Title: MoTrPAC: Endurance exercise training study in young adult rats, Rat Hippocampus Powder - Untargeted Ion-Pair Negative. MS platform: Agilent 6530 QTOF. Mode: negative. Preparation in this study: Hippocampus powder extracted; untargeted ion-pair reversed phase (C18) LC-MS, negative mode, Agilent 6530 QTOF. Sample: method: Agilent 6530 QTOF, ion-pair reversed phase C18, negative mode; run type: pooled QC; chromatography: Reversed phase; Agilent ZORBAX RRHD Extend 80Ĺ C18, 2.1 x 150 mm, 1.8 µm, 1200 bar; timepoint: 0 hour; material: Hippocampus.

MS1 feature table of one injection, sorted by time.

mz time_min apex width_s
834.468 15.14 3.8e3 5
1137.543 15.14 3.8e3 5
424.145 15.14 3.7e3 5
573.379 15.14 3.7e3 4
607.215 15.14 3.6e3 5
389.280 15.14 3.3e3 5
724.246 15.14 2.4e3 5
629.195 15.14 2.2e3 5
628.313 15.14 2.1e3 5
721.274 15.14 1.9e3 5
1017.536 15.14 1.7e3 4
919.439 15.14 1.5e3 5
569.279 15.14 1.2e3 5
820.451 15.14 1.2e3 5
984.921 15.14 1.2e3 5
680.290 15.14 1.1e3 5
799.138 15.14 1.1e3 5
1004.412 15.14 1.1e3 5
1049.595 15.14 1.0e3 5
712.334 15.14 9.9e2 5
806.243 15.14 9.7e2 4
1052.571 15.15 4.8e3 5
1152.075 15.15 3.4e3 5
980.944 15.15 3.3e3 5
730.565 15.15 3.2e3 5
764.164 15.15 2.9e3 5
494.262 15.15 2.8e3 5
388.223 15.15 2.5e3 5
1004.545 15.15 2.5e3 4
594.086 15.15 2.2e3 5
1166.604 15.15 1.8e3 5
657.225 15.15 1.7e3 4
1089.516 15.15 1.7e3 4
787.550 15.15 1.4e3 5
1174.490 15.15 1.3e3 4
714.166 15.15 1.3e3 5
541.289 15.15 1.2e3 8
660.297 15.15 1.2e3 5
676.221 15.15 1.0e3 5
679.194 15.17 4.6e3 4
591.247 15.17 3.2e3 4
381.203 15.17 3.0e3 4
849.135 15.17 2.0e3 4
571.809 15.17 1.8e3 5
667.574 15.17 1.7e3 4
486.839 15.17 1.6e3 5
810.536 15.17 1.4e3 5
401.868 15.17 1.4e3 5
528.433 15.17 1.1e3 5
737.399 15.20 1.4e3 11
709.362 15.20 9.8e2 6
526.296 15.22 4.7e3 4
826.787 15.22 2.6e3 4
605.322 15.22 2.5e3 5
648.249 15.22 2.4e3 5
656.832 15.22 2.1e3 4
570.332 15.22 2.1e3 13
581.319 15.22 2.0e3 5
743.413 15.22 1.6e3 6
971.187 15.22 1.5e3 4
472.005 15.22 1.5e3 5
1166.691 15.22 1.3e3 5
585.303 15.22 1.2e3 8
741.397 15.22 1.2e3 5
903.181 15.22 1.2e3 4
396.147 15.22 1.1e3 20
387.026 15.22 9.8e2 19
923.245 15.24 4.8e3 5
1008.224 15.24 3.8e3 5
527.336 15.24 3.7e3 5
543.328 15.24 3.5e3 5
1093.200 15.24 3.4e3 4
716.256 15.24 3.3e3 6
673.369 15.24 3.2e3 6
458.349 15.24 2.5e3 7
670.393 15.24 2.5e3 9
886.210 15.24 2.3e3 5
1178.176 15.24 2.2e3 5
1189.663 15.24 2.2e3 4
568.329 15.24 2.1e3 7
999.642 15.24 2.1e3 5
549.323 15.24 2.1e3 5
469.285 15.24 2.0e3 5
607.337 15.24 2.0e3 5
801.233 15.24 2.0e3 5
301.217 15.24 1.9e3 6
506.324 15.24 1.9e3 7
631.335 15.24 1.6e3 6
589.390 15.24 1.5e3 7
760.429 15.24 1.4e3 5
337.236 15.24 1.3e3 6
656.375 15.24 1.3e3 6
723.383 15.24 1.3e3 9
494.334 15.24 1.2e3 10
818.206 15.24 1.2e3 4
692.315 15.24 9.9e2 14
618.298 15.24 9.8e2 10
1104.684 15.25 4.0e3 4
481.331 15.25 3.1e3 5
496.313 15.25 2.5e3 9
750.320 15.25 2.3e3 6
461.364 15.25 1.6e3 7
652.384 15.25 1.6e3 5
628.361 15.25 1.6e3 5
459.352 15.25 1.4e3 6
732.622 15.25 9.9e2 10
687.384 15.27 4.4e3 7
1004.338 15.27 4.4e3 8
684.408 15.27 3.9e3 7
461.291 15.27 2.7e3 12
1019.651 15.27 2.2e3 8
1058.604 15.27 2.1e3 6
622.234 15.27 2.0e3 7
720.404 15.27 1.6e3 8
792.187 15.27 1.6e3 8
1026.320 15.27 1.6e3 7
707.210 15.27 1.4e3 8
614.293 15.27 1.4e3 8
1041.635 15.27 1.2e3 11
410.161 15.27 1.1e3 8
1101.709 15.27 1.0e3 4
1075.692 15.29 4.0e3 12
534.281 15.29 3.6e3 6
1080.673 15.29 2.9e3 6
1032.590 15.29 2.9e3 6
528.474 15.29 2.4e3 15
1117.565 15.29 1.6e3 7
359.219 15.29 1.4e3 9
655.493 15.29 1.2e3 4
616.284 15.29 1.1e3 5
956.655 15.29 1.0e3 8
619.259 15.29 9.7e2 4
950.387 15.30 3.3e3 6
312.177 15.30 2.8e3 8
1023.644 15.30 2.5e3 5
644.315 15.30 2.1e3 14
806.499 15.30 1.8e3 9
141.017 15.30 1.5e3 12
460.283 15.30 1.1e3 10
394.182 15.30 1.1e3 5
854.554 15.30 9.8e2 4
532.302 15.30 9.8e2 4
540.334 15.32 3.6e3 7
605.478 15.32 3.2e3 5
143.991 15.32 3.1e3 12
1131.680 15.32 2.7e3 7
806.305 15.32 2.5e3 8
1034.611 15.32 2.2e3 5
804.539 15.32 1.9e3 4
807.508 15.32 1.8e3 7
990.583 15.32 1.7e3 6
820.514 15.32 1.7e3 12
391.209 15.32 1.2e3 6
1031.633 15.32 1.1e3 7
309.205 15.34 2.9e3 6
809.281 15.34 2.2e3 14
943.585 15.34 2.1e3 7
982.670 15.34 1.9e3 6
891.280 15.34 1.3e3 12
608.356 15.34 1.2e3 6
351.220 15.34 1.1e3 6
1045.666 15.35 3.3e3 7
572.316 15.35 3.2e3 14
389.309 15.35 2.5e3 25
946.557 15.35 2.4e3 5
569.342 15.35 2.3e3 9
1067.649 15.35 1.9e3 7
1152.626 15.35 1.8e3 7
902.533 15.35 1.7e3 8
1052.334 15.35 1.4e3 9
855.533 15.35 1.4e3 8
987.610 15.35 1.3e3 6
381.245 15.35 1.1e3 11
1152.163 15.37 3.5e3 10
484.365 15.37 3.0e3 8
321.210 15.37 2.6e3 5
899.557 15.37 1.8e3 7
803.331 15.37 1.7e3 10
742.271 15.37 1.6e3 8
950.589 15.37 1.5e3 5
485.281 15.37 1.2e3 6
696.407 15.37 1.2e3 8
682.380 15.37 1.0e3 10
487.340 15.37 9.7e2 11
1058.604 15.39 2.2e3 6
506.289 15.39 2.1e3 10
733.227 15.39 2.1e3 8
903.585 15.39 1.8e3 5
818.205 15.39 1.8e3 7
858.506 15.39 1.6e3 5
1143.580 15.39 1.5e3 5
811.503 15.39 1.4e3 6
683.388 15.39 1.4e3 7
906.563 15.39 1.4e3 6
421.235 15.39 1.3e3 6
699.386 15.39 1.3e3 8
713.402 15.39 1.3e3 8
680.412 15.39 1.2e3 11
944.586 15.39 1.1e3 8
648.248 15.40 3.9e3 7
